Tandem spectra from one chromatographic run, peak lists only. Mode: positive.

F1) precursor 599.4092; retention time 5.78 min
[109.075, 100]
[119.062, 22]
[121.076, 18]
[133.078, 21]
[135.059, 27]
[145.078, 16]
[147.058, 41]
[157.081, 20]
[159.060, 22]
[159.093, 19]
[167.086, 31]
[169.082, 22]
[171.096, 23]
[173.114, 24]
[197.115, 20]
[199.129, 21]
[233.138, 51]
[563.357, 24]

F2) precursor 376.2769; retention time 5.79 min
[79.024, 47]
[81.040, 64]
[91.025, 66]
[93.041, 45]
[95.057, 84]
[105.043, 82]
[107.060, 74]
[109.074, 92]
[117.044, 45]
[119.061, 100]
[121.077, 73]
[131.061, 43]
[133.077, 72]
[137.109, 47]
[143.064, 40]
[145.078, 70]
[147.094, 55]
[171.097, 66]

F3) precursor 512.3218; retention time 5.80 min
[89.031, 1]
[133.062, 1]
[177.094, 1]
[452.369, 1]
[509.313, 3]
[509.814, 2]
[510.317, 1]
[512.322, 100]

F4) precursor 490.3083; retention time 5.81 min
[89.031, 1]
[133.062, 1]
[177.093, 1]
[487.300, 4]
[487.357, 13]
[487.801, 3]
[488.303, 1]
[488.360, 6]
[490.308, 100]

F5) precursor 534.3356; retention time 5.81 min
[531.385, 83]
[532.388, 43]
[534.336, 100]

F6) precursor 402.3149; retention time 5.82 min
[252.256, 7]
[254.271, 5]
[264.254, 80]
[265.242, 31]
[266.245, 5]
[282.267, 79]
[283.268, 13]
[300.277, 8]
[324.279, 11]
[342.292, 10]
[359.208, 6]
[399.302, 97]
[400.246, 16]
[400.305, 100]

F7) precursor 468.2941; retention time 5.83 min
[89.031, 1]
[133.063, 2]
[177.092, 1]
[465.286, 6]
[465.787, 4]
[466.288, 2]
[468.294, 100]

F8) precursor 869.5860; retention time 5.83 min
[869.586, 100]

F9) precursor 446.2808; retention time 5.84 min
[89.031, 2]
[133.062, 2]
[443.272, 10]
[443.330, 36]
[443.773, 7]
[444.277, 2]
[444.333, 13]
[446.280, 100]

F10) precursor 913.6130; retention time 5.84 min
[781.534, 1]
[913.613, 100]

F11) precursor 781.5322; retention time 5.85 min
[781.532, 100]

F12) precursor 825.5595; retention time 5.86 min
[825.559, 100]

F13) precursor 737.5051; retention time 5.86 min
[737.505, 100]

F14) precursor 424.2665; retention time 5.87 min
[89.031, 3]
[133.061, 3]
[169.022, 1]
[177.093, 1]
[195.103, 1]
[239.135, 1]
[251.063, 1]
[277.082, 1]
[344.211, 1]
[366.286, 1]
[385.185, 1]
[386.066, 2]
[399.241, 1]
[399.744, 1]
[421.258, 17]
[421.759, 16]
[422.261, 4]
[424.266, 100]

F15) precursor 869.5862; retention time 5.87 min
[133.063, 1]
[168.082, 1]
[399.244, 1]
[400.247, 1]
[494.262, 8]
[495.263, 1]
[496.256, 2]
[497.256, 1]
[529.355, 1]
[737.506, 4]
[738.506, 1]
[753.477, 1]
[754.471, 1]
[782.529, 1]
[821.456, 1]
[867.523, 1]
[869.587, 100]

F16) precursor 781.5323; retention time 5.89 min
[781.533, 100]

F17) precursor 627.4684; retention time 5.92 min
[85.072, 18]
[89.031, 88]
[133.062, 100]
[169.175, 13]
[177.093, 35]
[324.196, 55]
[325.200, 11]
[326.193, 17]
[329.199, 35]
[381.313, 11]
[561.395, 38]
[578.367, 19]
[624.036, 48]
[624.254, 13]
[624.499, 33]
[625.039, 9]
[625.260, 9]
[625.509, 9]

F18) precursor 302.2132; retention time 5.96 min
[74.969, 3]
[81.040, 5]
[85.036, 4]
[95.058, 6]
[102.064, 53]
[109.075, 9]
[123.092, 2]
[182.171, 13]
[218.151, 15]
[220.147, 4]
[302.214, 100]

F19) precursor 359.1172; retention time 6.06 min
[87.993, 17]
[93.042, 5]
[105.043, 5]
[116.027, 100]
[119.062, 8]
[121.076, 7]
[131.061, 5]
[133.076, 8]
[147.095, 7]
[149.109, 5]
[161.113, 6]
[169.082, 6]
[172.096, 58]
[175.128, 8]
[197.112, 5]
[356.277, 18]
[357.279, 8]
[359.118, 7]

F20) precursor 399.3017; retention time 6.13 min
[131.061, 1]
[229.133, 2]
[359.212, 3]
[360.218, 1]
[397.287, 1]
[399.301, 100]

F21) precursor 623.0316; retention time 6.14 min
[289.933, 4]
[331.943, 9]
[351.951, 7]
[393.965, 16]
[413.972, 10]
[415.966, 12]
[455.983, 15]
[457.979, 6]
[475.989, 18]
[477.986, 32]
[540.004, 84]
[541.006, 10]
[547.359, 39]
[548.362, 5]
[558.015, 26]
[619.438, 7]
[620.442, 9]
[623.032, 100]

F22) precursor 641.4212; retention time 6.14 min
[133.078, 17]
[135.095, 18]
[143.062, 16]
[151.054, 19]
[157.079, 33]
[165.070, 39]
[169.083, 16]
[171.098, 24]
[197.114, 18]
[203.125, 23]
[209.118, 16]
[215.126, 20]
[221.137, 56]
[251.163, 16]
[549.357, 77]
[550.362, 26]
[639.402, 45]
[641.420, 100]

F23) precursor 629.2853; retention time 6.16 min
[547.359, 68]
[548.362, 23]
[549.366, 5]
[627.287, 100]
[629.286, 94]

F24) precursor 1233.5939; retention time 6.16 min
[627.287, 100]
[628.290, 33]
[629.286, 96]
[630.289, 30]
[631.291, 5]

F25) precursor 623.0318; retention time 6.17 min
[331.944, 8]
[351.950, 4]
[393.965, 13]
[413.972, 10]
[415.968, 9]
[455.983, 11]
[475.991, 15]
[477.986, 24]
[540.004, 64]
[541.007, 9]
[547.359, 100]
[548.362, 11]
[558.016, 21]
[619.438, 7]
[620.442, 10]
[623.032, 79]

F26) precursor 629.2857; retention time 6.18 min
[547.359, 85]
[548.362, 29]
[549.366, 5]
[627.287, 100]
[629.286, 94]

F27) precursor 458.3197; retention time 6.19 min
[428.307, 2]
[429.310, 1]
[458.320, 100]

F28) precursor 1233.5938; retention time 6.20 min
[623.407, 10]
[624.409, 4]
[627.288, 76]
[628.290, 26]
[629.286, 100]
[630.287, 35]
[631.290, 7]

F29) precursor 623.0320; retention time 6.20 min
[289.932, 4]
[331.943, 7]
[351.951, 5]
[393.965, 16]
[413.970, 10]
[415.967, 11]
[455.982, 13]
[457.978, 4]
[475.989, 15]
[477.985, 28]
[540.003, 76]
[541.006, 9]
[547.359, 13]
[558.015, 23]
[619.438, 14]
[620.443, 18]
[621.445, 5]
[623.032, 100]

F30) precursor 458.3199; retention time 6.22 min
[105.044, 1]
[159.097, 1]
[189.146, 5]
[205.140, 2]
[207.157, 9]
[215.127, 3]
[229.144, 10]
[230.146, 4]
[231.157, 2]
[233.139, 7]
[247.158, 2]
[248.157, 1]
[428.307, 2]
[437.334, 4]
[438.340, 3]
[455.346, 7]
[456.351, 4]
[458.321, 100]

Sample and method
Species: Cyanobacteria
MS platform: maXis
Method: C18 reversed phase, ESI, maXis Q-TOF
Study: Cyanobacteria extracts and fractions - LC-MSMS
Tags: Cyanobacteria
